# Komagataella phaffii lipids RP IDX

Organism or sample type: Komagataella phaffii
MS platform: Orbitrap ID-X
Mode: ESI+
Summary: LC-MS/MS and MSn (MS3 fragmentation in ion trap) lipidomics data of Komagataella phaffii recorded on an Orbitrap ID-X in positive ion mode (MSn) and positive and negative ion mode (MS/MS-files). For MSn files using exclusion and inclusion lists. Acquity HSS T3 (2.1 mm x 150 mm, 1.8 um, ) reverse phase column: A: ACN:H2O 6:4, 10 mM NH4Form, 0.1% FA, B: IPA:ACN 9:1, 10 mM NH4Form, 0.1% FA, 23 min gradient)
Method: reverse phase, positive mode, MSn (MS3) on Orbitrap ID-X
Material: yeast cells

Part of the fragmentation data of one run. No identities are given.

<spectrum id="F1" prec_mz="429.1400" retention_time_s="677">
<peak_mz>73.009 73.936 91.083 147.124 148.984 150.069 166.943 225.155 325.020 326.047 341.030 341.801 342.203 342.813 344.016 358.294 358.904</peak_mz>
<int>100.00 4.24 5.96 28.34 38.60 3.47 2.32 8.93 32.50 4.33 49.22 1.94 1.28 3.89 2.09 2.03 10.63</int>
</spectrum>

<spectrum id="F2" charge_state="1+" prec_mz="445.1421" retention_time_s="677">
<peak_mz>73.000 90.962 113.998 147.038 149.058 207.035 221.204 223.184 225.019 226.938 239.210 285.001 324.931 326.012 340.989 341.375 358.896 359.264</peak_mz>
<int>100.00 4.70 3.67 21.95 38.04 7.53 6.20 2.70 7.34 3.60 3.53 2.68 51.61 3.84 29.32 3.01 5.00 9.79</int>
</spectrum>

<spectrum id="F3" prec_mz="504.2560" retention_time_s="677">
<peak_mz>73.001 125.008 150.106 167.966 168.884 182.987 185.994 198.956 222.206 225.907 281.022 301.034 328.041 346.348 385.031 401.070 461.158 462.147</peak_mz>
<int>6.19 27.03 16.32 100.00 4.36 11.43 4.69 12.78 4.91 47.14 4.56 4.28 4.72 4.65 8.82 13.35 73.88 11.25</int>
</spectrum>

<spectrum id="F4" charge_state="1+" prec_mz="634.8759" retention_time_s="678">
<peak_mz>89.107 90.892 158.929 163.205 193.008 221.259 226.926 254.899 291.333 294.912 307.095 357.016 362.651 363.041 371.169 430.888 589.476 618.074</peak_mz>
<int>1.33 5.85 16.52 2.86 1.58 1.33 100.00 2.35 1.64 8.35 2.11 2.00 11.08 21.12 2.18 22.45 1.90 1.46</int>
</spectrum>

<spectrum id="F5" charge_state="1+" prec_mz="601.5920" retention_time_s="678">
<peak_mz>79.056 81.098 83.020 85.048 93.068 95.109 105.007 109.108 111.096 119.025 121.145 123.084 125.060 133.177 135.052 149.113 151.196 163.043</peak_mz>
<int>14.15 100.00 39.97 6.49 26.44 84.96 8.94 44.34 10.42 7.45 42.53 22.91 6.61 6.89 29.93 14.37 7.87 7.95</int>
</spectrum>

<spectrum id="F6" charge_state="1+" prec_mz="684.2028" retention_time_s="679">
<peak_mz>133.020 149.002 221.017 225.118 275.739 285.145 299.996 340.703 354.882 355.186 362.299 362.745 377.956 400.736 419.667 429.197 445.037 457.220</peak_mz>
<int>5.89 7.91 9.53 19.02 9.67 20.45 14.48 17.10 15.08 43.60 9.80 7.80 10.60 11.12 7.07 100.00 22.16 9.10</int>
</spectrum>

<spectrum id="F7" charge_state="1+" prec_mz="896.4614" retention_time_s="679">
<peak_mz>105.050 234.091 293.138 300.942 353.323 362.858 472.526 489.042 507.339 548.854 593.523 717.670 760.401 760.721 761.430 762.447 776.532 828.686</peak_mz>
<int>4.51 14.72 4.21 4.17 5.08 4.06 6.02 4.20 4.08 4.10 5.92 6.72 93.07 100.00 9.48 5.10 3.94 24.99</int>
</spectrum>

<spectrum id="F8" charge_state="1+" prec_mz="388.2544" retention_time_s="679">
<peak_mz>70.985 82.993 88.987 97.005 101.110 110.981 122.870 129.061 132.980 146.992 159.070 177.172 202.936 221.256 259.273 267.193 371.147</peak_mz>
<int>6.67 7.37 67.77 6.71 8.91 20.06 13.55 100.00 42.92 58.94 10.02 32.42 7.07 8.14 6.16 5.08 95.51</int>
</spectrum>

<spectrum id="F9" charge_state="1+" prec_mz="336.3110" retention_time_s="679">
<peak_mz>59.938 74.062 88.929 91.107 107.014 128.057 133.111 140.054 147.060 151.086 153.922 158.949 164.907 171.085 216.136 283.856 290.937 293.995</peak_mz>
<int>4.61 2.59 31.69 6.70 5.81 2.16 17.40 2.08 3.83 100.00 5.64 5.21 5.12 3.70 3.20 3.28 3.73 2.33</int>
</spectrum>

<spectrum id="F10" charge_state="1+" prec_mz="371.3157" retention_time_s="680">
<peak_mz>70.985 72.920 90.958 101.040 111.032 129.049 146.977 227.144 241.139 242.121 259.262 285.068 290.902 354.428 355.068</peak_mz>
<int>13.45 3.97 5.97 41.02 55.86 100.00 46.02 2.36 3.44 2.97 3.28 3.27 3.45 1.80 9.31</int>
</spectrum>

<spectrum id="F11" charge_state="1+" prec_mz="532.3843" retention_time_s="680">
<peak_mz>88.923 133.142 164.996 209.251 216.867 242.959 244.048 277.329 315.344 321.246 350.830 403.224 404.264 435.650 444.215 478.707 497.139 515.307</peak_mz>
<int>8.65 41.26 8.93 6.14 10.19 7.15 12.95 28.71 6.49 11.76 7.57 6.55 7.87 9.75 12.34 7.39 10.71 100.00</int>
</spectrum>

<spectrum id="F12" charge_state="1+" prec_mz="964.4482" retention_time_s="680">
<peak_mz>223.084 226.930 361.001 414.929 499.033 504.201 556.002 645.457 760.337 760.642 761.016 761.521 776.474 828.534 872.436 879.436 896.323 896.664</peak_mz>
<int>3.26 3.00 2.68 3.04 2.57 2.86 3.08 2.35 12.08 100.00 11.47 2.85 2.34 9.35 2.34 3.78 6.29 5.87</int>
</spectrum>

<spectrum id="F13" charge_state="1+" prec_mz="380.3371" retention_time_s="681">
<peak_mz>70.982 89.008 102.028 107.044 107.900 133.092 142.114 151.067 158.931 177.032 195.128 222.026 244.853 291.754 302.213 337.291 357.759 363.187</peak_mz>
<int>2.84 22.52 3.71 4.54 5.27 10.19 3.25 3.54 10.19 7.44 100.00 4.00 6.84 2.63 2.97 3.57 3.03 15.89</int>
</spectrum>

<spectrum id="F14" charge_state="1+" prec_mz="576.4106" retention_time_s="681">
<peak_mz>89.072 133.127 164.849 176.940 208.991 227.087 233.229 253.227 277.162 305.031 321.290 359.309 419.255 479.496 531.115 534.103 559.320 559.669</peak_mz>
<int>38.90 53.37 12.28 21.84 10.98 13.65 21.90 21.62 64.83 30.56 10.52 11.74 10.97 14.65 11.26 13.63 100.00 53.52</int>
</spectrum>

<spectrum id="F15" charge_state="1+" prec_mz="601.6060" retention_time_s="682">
<peak_mz>79.055 81.034 83.110 91.056 93.065 95.117 97.060 107.105 109.055 119.099 121.039 123.116 133.117 135.077 137.128 147.035 149.100 152.997</peak_mz>
<int>13.29 98.39 46.46 12.90 32.13 100.00 31.05 25.07 38.55 6.87 32.18 27.22 15.59 37.52 7.22 9.78 19.97 7.89</int>
</spectrum>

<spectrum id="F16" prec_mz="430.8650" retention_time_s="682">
<peak_mz>90.963 91.336 158.882 227.086</peak_mz>
<int>100.00 4.57 25.15 11.72</int>
</spectrum>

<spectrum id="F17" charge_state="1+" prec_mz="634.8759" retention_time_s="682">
<peak_mz>158.839 159.173 162.982 226.932 263.314 294.997 305.012 317.048 353.096 361.092 362.732 363.034 384.799 429.732 430.792 445.395 456.290 498.861</peak_mz>
<int>12.63 9.33 3.56 100.00 5.08 8.70 2.81 2.65 6.21 2.71 6.60 24.46 4.15 6.11 27.51 5.57 2.74 9.06</int>
</spectrum>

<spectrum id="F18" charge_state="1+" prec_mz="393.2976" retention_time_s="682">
<peak_mz>71.019 88.965 122.897 131.085 165.961 195.164 196.054 259.060 262.263 308.974 316.109 349.215</peak_mz>
<int>5.32 9.59 12.49 3.84 5.86 100.00 8.06 7.95 6.35 6.35 9.67 13.56</int>
</spectrum>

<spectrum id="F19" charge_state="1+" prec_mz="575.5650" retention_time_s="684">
<peak_mz>79.063 81.096 85.011 91.094 93.074 95.079 96.089 97.130 99.085 109.096 110.041 111.013 121.024 123.108 133.056 137.130 151.103 263.201</peak_mz>
<int>12.08 93.41 22.19 6.03 16.72 100.00 5.56 22.31 10.91 61.23 5.62 9.12 12.45 21.35 10.77 15.52 15.99 9.26</int>
</spectrum>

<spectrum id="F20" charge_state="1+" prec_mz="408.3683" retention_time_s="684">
<peak_mz>73.014 89.064 91.000 105.044 133.077 149.067 158.946 161.089 183.074 195.117 196.967 205.048 220.926 232.836 315.291 362.875 391.297 392.084</peak_mz>
<int>9.47 48.51 18.33 12.98 24.91 9.81 23.86 8.47 18.41 100.00 23.00 10.38 8.04 11.18 10.60 14.99 27.22 9.17</int>
</spectrum>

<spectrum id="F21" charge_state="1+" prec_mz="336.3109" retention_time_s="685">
<peak_mz>70.944 89.002 124.158 133.080 151.147 159.000 168.911 171.221 208.095 218.244 226.742 267.200 268.741 294.814 319.244</peak_mz>
<int>4.48 37.43 2.68 7.36 100.00 2.56 5.31 10.05 4.98 3.97 3.83 4.15 5.13 3.27 8.25</int>
</spectrum>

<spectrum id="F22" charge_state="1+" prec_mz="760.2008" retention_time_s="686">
<peak_mz>184.013 223.056 224.868 281.010 284.990 296.856 297.175 299.029 341.134 355.022 355.661 355.968 371.094 373.090 429.117 445.067 575.583 653.100</peak_mz>
<int>6.34 24.15 3.44 10.50 18.49 2.24 6.38 14.33 6.85 100.00 3.88 2.65 53.17 3.63 17.83 6.90 2.97 2.78</int>
</spectrum>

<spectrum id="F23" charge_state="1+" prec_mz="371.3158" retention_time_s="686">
<peak_mz>71.087 87.078 101.014 105.086 111.063 129.071 133.937 146.983 234.203 241.215 259.115 268.337 285.022 330.406 354.210 354.837 355.226</peak_mz>
<int>14.15 2.25 18.59 1.19 36.30 100.00 2.80 40.01 2.94 1.54 3.93 4.18 9.77 1.51 2.99 6.13 3.71</int>
</spectrum>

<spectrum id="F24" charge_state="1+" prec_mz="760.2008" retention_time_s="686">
<peak_mz>222.917 250.989 267.036 268.991 281.075 285.005 340.999 355.080 355.672 371.095 371.784 429.111 439.201 445.103 575.555 639.265 653.164 743.527</peak_mz>
<int>3.41 16.44 38.43 4.00 8.69 7.50 15.48 98.78 4.15 100.00 2.48 28.61 2.36 10.35 7.75 2.47 6.74 9.03</int>
</spectrum>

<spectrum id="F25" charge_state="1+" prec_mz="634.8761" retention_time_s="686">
<peak_mz>88.863 158.941 217.008 224.916 226.996 291.279 294.854 295.168 304.681 362.838 363.363 389.169 430.937 465.887 503.251 573.132 617.508 619.101</peak_mz>
<int>2.38 18.82 2.79 1.70 100.00 5.58 8.86 2.70 1.66 19.46 2.01 2.64 11.35 2.11 1.95 1.80 1.74 1.67</int>
</spectrum>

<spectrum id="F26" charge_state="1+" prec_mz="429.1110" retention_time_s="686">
<peak_mz>73.008 80.922 146.909 148.942 150.056 206.900 224.802 324.837 326.125 341.045 341.417 341.812 358.973</peak_mz>
<int>100.00 5.55 15.15 25.32 3.66 11.49 2.40 36.52 2.40 32.03 3.80 3.38 10.00</int>
</spectrum>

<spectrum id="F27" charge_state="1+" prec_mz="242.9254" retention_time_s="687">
<peak_mz>106.994 110.002 121.157 137.135 138.034 140.018 140.893 159.867 160.844 175.115 178.206 179.081 182.974 197.081 198.102 208.024 226.143</peak_mz>
<int>100.00 20.60 31.90 25.72 16.57 11.00 20.13 21.79 18.23 29.80 29.83 21.50 31.65 26.60 20.16 18.72 41.75</int>
</spectrum>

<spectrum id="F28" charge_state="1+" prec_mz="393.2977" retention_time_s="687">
<peak_mz>85.012 89.017 106.865 112.960 122.999 133.063 150.941 177.009 195.074 195.904 268.305 269.303 348.385 353.439 377.259</peak_mz>
<int>5.83 13.23 3.12 5.22 4.94 15.82 6.32 6.92 100.00 2.89 4.62 6.31 2.75 5.26 8.72</int>
</spectrum>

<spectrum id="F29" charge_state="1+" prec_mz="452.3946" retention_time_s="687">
<peak_mz>89.107 104.981 133.095 154.937 177.029 194.869 199.122 206.808 226.992 239.091 239.866 298.263 317.289 407.291 421.358 433.902 434.801 435.376</peak_mz>
<int>17.77 19.13 21.14 5.67 11.80 4.36 4.30 3.96 9.29 100.00 7.70 5.69 16.75 4.53 4.23 3.23 6.96 6.14</int>
</spectrum>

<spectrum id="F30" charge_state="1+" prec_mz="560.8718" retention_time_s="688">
<peak_mz>220.937 246.089 288.034 288.934 289.334 357.278 473.103 473.575 479.462 544.285</peak_mz>
<int>23.65 6.11 8.25 100.00 2.30 3.45 7.55 4.38 5.44 10.32</int>
</spectrum>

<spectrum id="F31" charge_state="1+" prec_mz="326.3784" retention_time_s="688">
<peak_mz>182.110 183.081 184.200 186.194 190.897 212.039 214.790 233.081 234.070 251.038 252.018 259.049 279.847 284.048 308.252 308.699 309.311 326.383</peak_mz>
<int>3.22 28.86 3.98 43.38 4.56 3.37 5.47 5.51 5.77 13.21 3.07 3.58 4.89 3.02 5.33 4.03 23.44 100.00</int>
</spectrum>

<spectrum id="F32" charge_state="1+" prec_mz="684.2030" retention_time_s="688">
<peak_mz>92.984 149.110 208.816 221.068 235.264 239.126 298.880 332.115 340.981 355.172 355.687 358.987 400.896 401.284 429.164 430.061 475.099 493.441</peak_mz>
<int>9.81 21.72 9.86 24.79 9.38 19.45 33.96 12.15 27.66 55.47 10.30 31.91 26.10 10.71 100.00 11.08 10.24 15.06</int>
</spectrum>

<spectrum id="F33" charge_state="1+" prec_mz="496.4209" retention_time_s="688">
<peak_mz>70.997 85.112 89.025 110.869 120.988 133.097 176.803 177.189 224.936 232.937 239.099 257.238 271.061 283.141 375.283 428.739 479.489 496.422</peak_mz>
<int>8.49 4.36 13.32 4.60 4.81 32.50 6.86 9.28 4.29 4.90 6.00 3.20 20.20 100.00 7.76 3.23 14.87 22.31</int>
</spectrum>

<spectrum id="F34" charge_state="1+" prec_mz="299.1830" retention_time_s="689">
<peak_mz>91.097 136.010 175.082 180.922 239.049 240.260 245.235 281.298 282.927</peak_mz>
<int>31.98 39.08 24.80 44.66 34.76 28.37 67.99 75.55 100.00</int>
</spectrum>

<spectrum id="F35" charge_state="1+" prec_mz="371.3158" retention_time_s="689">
<peak_mz>71.079 101.050 111.000 129.076 131.126 147.036 232.857 240.855 241.185 243.274 245.162 259.239 267.080 280.887 284.874 354.110 354.763 355.115</peak_mz>
<int>17.15 32.10 59.91 100.00 3.24 45.02 9.25 3.35 6.48 4.76 5.79 4.70 2.70 3.40 4.99 3.11 7.78 11.24</int>
</spectrum>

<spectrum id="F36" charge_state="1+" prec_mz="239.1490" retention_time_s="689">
<peak_mz>89.099 90.996 132.981 140.041 181.071 197.022 206.974 221.071 222.157</peak_mz>
<int>100.00 6.49 46.68 8.59 4.59 4.04 4.21 5.36 7.62</int>
</spectrum>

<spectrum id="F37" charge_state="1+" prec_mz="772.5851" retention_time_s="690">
<peak_mz>303.259 310.172 432.764 501.031 508.438 561.423 568.894 602.603 603.577 636.854 654.330 658.680 667.367 704.777 711.526 726.799 727.760 755.510</peak_mz>
<int>4.80 5.42 15.25 6.14 4.85 12.20 12.59 36.55 100.00 12.23 5.18 7.76 6.31 19.03 7.44 11.55 8.52 41.53</int>
</spectrum>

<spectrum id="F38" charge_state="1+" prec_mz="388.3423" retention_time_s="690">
<peak_mz>70.947 89.069 101.104 111.068 129.108 133.079 147.022 177.213 241.193 247.180 252.952 259.185 265.280 283.270 303.716 327.316 371.265 372.406</peak_mz>
<int>14.62 38.99 21.14 24.49 100.00 41.04 61.43 11.37 7.36 6.19 8.56 11.44 5.18 5.14 7.17 11.09 73.19 5.45</int>
</spectrum>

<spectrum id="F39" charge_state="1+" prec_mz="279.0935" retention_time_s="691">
<peak_mz>72.950 80.974 103.026 148.936 171.077 173.079 191.102 194.979 200.907 218.988 220.123 223.148 233.145 235.126 236.077 237.188 251.095 261.271</peak_mz>
<int>4.69 12.84 7.61 100.00 7.02 7.88 6.08 23.10 6.61 35.67 18.46 48.48 9.86 3.88 8.03 6.57 91.24 5.87</int>
</spectrum>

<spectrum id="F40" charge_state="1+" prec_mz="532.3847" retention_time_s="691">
<peak_mz>88.984 103.072 133.072 165.100 247.014 269.145 273.051 277.133 277.877 321.036 328.708 341.356 397.021 403.185 427.176 482.064 514.949 515.442</peak_mz>
<int>15.06 5.69 30.30 10.42 9.95 6.06 6.14 9.28 6.45 10.30 22.36 6.21 6.81 36.47 6.90 8.22 7.76 100.00</int>
</spectrum>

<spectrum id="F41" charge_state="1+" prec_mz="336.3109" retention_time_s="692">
<peak_mz>71.016 82.964 89.028 91.007 132.993 151.080 224.099 254.125 260.038 314.948 318.715 319.330 319.948</peak_mz>
<int>4.38 3.07 33.11 1.77 9.89 100.00 2.73 4.09 3.28 2.78 11.50 13.44 3.25</int>
</spectrum>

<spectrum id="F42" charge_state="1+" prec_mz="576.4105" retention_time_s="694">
<peak_mz>87.046 133.049 165.120 174.984 177.095 209.129 232.989 277.209 300.900 305.092 321.144 372.955 447.112 447.517 489.269 531.489 559.335 559.853</peak_mz>
<int>6.15 42.83 20.22 6.71 16.11 20.81 15.02 34.39 11.73 10.01 10.95 11.07 18.45 12.39 6.56 5.57 100.00 7.23</int>
</spectrum>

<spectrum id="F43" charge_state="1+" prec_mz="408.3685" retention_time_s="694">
<peak_mz>84.879 105.129 109.034 114.103 173.074 183.064 195.063 196.946 205.075 226.858 232.831 255.136 272.858 287.201 340.867 391.116 391.750</peak_mz>
<int>7.37 12.21 10.86 8.06 7.51 25.39 100.00 5.63 16.43 10.85 8.45 8.87 16.67 15.42 7.07 10.87 13.78</int>
</spectrum>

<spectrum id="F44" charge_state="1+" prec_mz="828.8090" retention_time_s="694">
<peak_mz>352.978 420.789 430.755 488.829 557.032 566.791 624.812 682.190 692.829 693.715 737.033 739.436 741.440 742.036 760.447 760.864 761.343 811.666</peak_mz>
<int>5.11 6.76 5.13 6.67 19.06 4.66 66.60 4.94 100.00 4.82 5.61 7.77 18.35 8.81 13.49 53.22 8.47 6.77</int>
</spectrum>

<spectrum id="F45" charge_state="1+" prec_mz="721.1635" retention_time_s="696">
<peak_mz>138.068 227.063 295.804 363.033 381.363 526.842 528.546 628.661</peak_mz>
<int>45.83 27.15 63.18 22.65 55.86 100.00 45.16 28.70</int>
</spectrum>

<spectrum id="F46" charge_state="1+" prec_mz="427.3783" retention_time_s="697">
<peak_mz>71.075 85.046 101.016 111.079 128.948 139.076 197.126 203.090 203.845 205.011 206.771 222.922 241.105 269.050 287.344 310.332 347.403</peak_mz>
<int>35.62 47.25 40.54 61.08 39.19 30.38 13.73 100.00 19.06 20.09 10.08 23.50 24.00 21.19 11.77 31.15 21.17</int>
</spectrum>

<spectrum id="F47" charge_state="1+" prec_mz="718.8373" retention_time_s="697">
<peak_mz>89.044 90.880 133.074 227.002 242.962 273.898 310.839 363.009 373.168 447.421 533.291 577.589</peak_mz>
<int>5.89 5.49 5.03 15.45 100.00 11.68 6.84 16.20 13.00 14.17 7.27 14.12</int>
</spectrum>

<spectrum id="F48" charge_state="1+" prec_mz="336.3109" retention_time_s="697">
<peak_mz>71.064 89.101 107.068 151.054 171.090 257.074 319.197</peak_mz>
<int>10.70 50.24 10.45 100.00 7.40 4.24 10.39</int>
</spectrum>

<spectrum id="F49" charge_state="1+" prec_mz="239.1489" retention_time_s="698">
<peak_mz>68.967 88.993 90.993 107.057 133.050 136.038 142.916 175.087 178.843 185.067</peak_mz>
<int>6.63 100.00 15.28 7.11 80.91 11.95 12.57 7.66 15.11 6.19</int>
</spectrum>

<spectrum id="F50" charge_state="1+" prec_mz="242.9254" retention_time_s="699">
<peak_mz>84.910 107.001 132.019 137.040 141.938 143.072 156.090 157.032 158.936 164.877 172.117 200.954 202.218 226.815</peak_mz>
<int>16.43 96.32 17.25 15.65 33.87 20.47 100.00 22.90 31.14 14.25 11.90 21.06 17.86 44.00</int>
</spectrum>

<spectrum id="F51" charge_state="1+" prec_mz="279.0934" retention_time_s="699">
<peak_mz>80.940 85.042 109.880 123.070 149.011 164.933 166.990 172.207 179.044 195.238 200.957 205.098 219.089 223.124 233.079 250.924 251.306</peak_mz>
<int>8.59 5.77 9.20 8.99 100.00 6.38 25.00 6.88 23.42 23.06 4.10 6.67 76.83 59.45 5.07 47.24 7.80</int>
</spectrum>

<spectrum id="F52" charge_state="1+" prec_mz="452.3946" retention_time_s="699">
<peak_mz>87.095 89.094 98.995 133.001 143.076 144.941 146.944 151.014 163.078 165.130 177.144 215.152 239.131 316.930 356.678 365.329 435.347 435.694</peak_mz>
<int>6.27 38.23 6.73 39.67 10.34 8.89 6.35 7.08 36.77 10.79 11.04 7.51 100.00 17.82 9.54 14.60 15.11 11.18</int>
</spectrum>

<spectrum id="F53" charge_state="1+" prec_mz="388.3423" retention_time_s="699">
<peak_mz>70.914 88.961 101.100 110.986 129.024 133.039 147.032 156.036 180.786 240.918 259.190 302.996 353.299 370.970 371.336</peak_mz>
<int>20.36 28.17 4.90 23.38 100.00 19.14 39.99 5.40 7.39 10.11 19.13 5.18 10.79 10.11 5.36</int>
</spectrum>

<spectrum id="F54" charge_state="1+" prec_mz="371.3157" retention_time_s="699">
<peak_mz>72.921 90.115 101.125 107.020 111.033 129.022 133.100 147.034 150.046 176.982 186.008 228.146 234.881 241.018 284.786 309.355 354.870 355.194</peak_mz>
<int>3.98 2.62 24.37 2.34 71.14 100.00 4.40 47.61 4.11 3.11 2.85 3.85 3.31 2.61 7.19 2.82 6.80 4.65</int>
</spectrum>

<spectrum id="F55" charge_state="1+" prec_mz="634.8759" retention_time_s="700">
<peak_mz>90.927 133.151 158.931 165.063 209.181 226.931 242.769 295.151 309.352 339.311 362.847 430.769 431.153 499.009 617.174</peak_mz>
<int>4.06 4.69 15.20 3.07 1.77 100.00 4.51 6.10 3.01 2.39 23.99 7.54 8.53 4.17 6.99</int>
</spectrum>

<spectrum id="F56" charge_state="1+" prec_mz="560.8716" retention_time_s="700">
<peak_mz>221.010 226.819 288.888 290.013 305.848 340.204 426.385 543.458</peak_mz>
<int>29.86 9.12 100.00 11.51 6.65 15.38 10.02 13.48</int>
</spectrum>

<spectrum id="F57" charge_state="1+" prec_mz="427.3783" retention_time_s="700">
<peak_mz>101.072 110.860 128.984 146.949 185.093 195.045 199.068 203.095 223.132 240.886 269.212 291.352 294.084 300.916 312.928 326.821 328.810 366.946</peak_mz>
<int>10.84 9.12 8.38 15.11 18.50 9.16 9.29 100.00 28.27 8.90 16.98 11.25 10.67 13.40 12.36 8.16 8.18 11.77</int>
</spectrum>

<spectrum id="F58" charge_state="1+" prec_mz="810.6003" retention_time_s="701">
<peak_mz>184.090 266.831 288.799 293.300 335.198 369.206 402.662 606.909 637.823 754.555 810.593</peak_mz>
<int>100.00 7.35 7.08 8.39 13.15 5.97 6.92 9.66 9.38 9.57 50.49</int>
</spectrum>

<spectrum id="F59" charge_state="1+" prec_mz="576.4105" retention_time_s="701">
<peak_mz>133.134 146.854 175.034 177.052 221.205 233.292 235.225 277.164 279.212 296.869 304.900 322.771 428.849 448.254 559.318 559.624 559.958 576.409</peak_mz>
<int>25.44 15.10 6.21 20.18 6.51 6.29 11.20 15.66 6.71 8.89 15.60 9.84 8.74 8.93 38.23 22.96 13.05 100.00</int>
</spectrum>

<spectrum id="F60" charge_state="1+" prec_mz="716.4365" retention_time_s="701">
<peak_mz>89.056 133.100 149.008 175.147 225.120 228.159 239.135 355.067 359.013 373.060 546.860 575.484 575.909 595.371 601.579 670.575 699.232 699.599</peak_mz>
<int>29.03 44.41 19.14 13.90 11.41 10.71 9.30 12.84 10.07 10.07 10.92 100.00 19.52 15.88 17.16 10.94 23.73 35.84</int>
</spectrum>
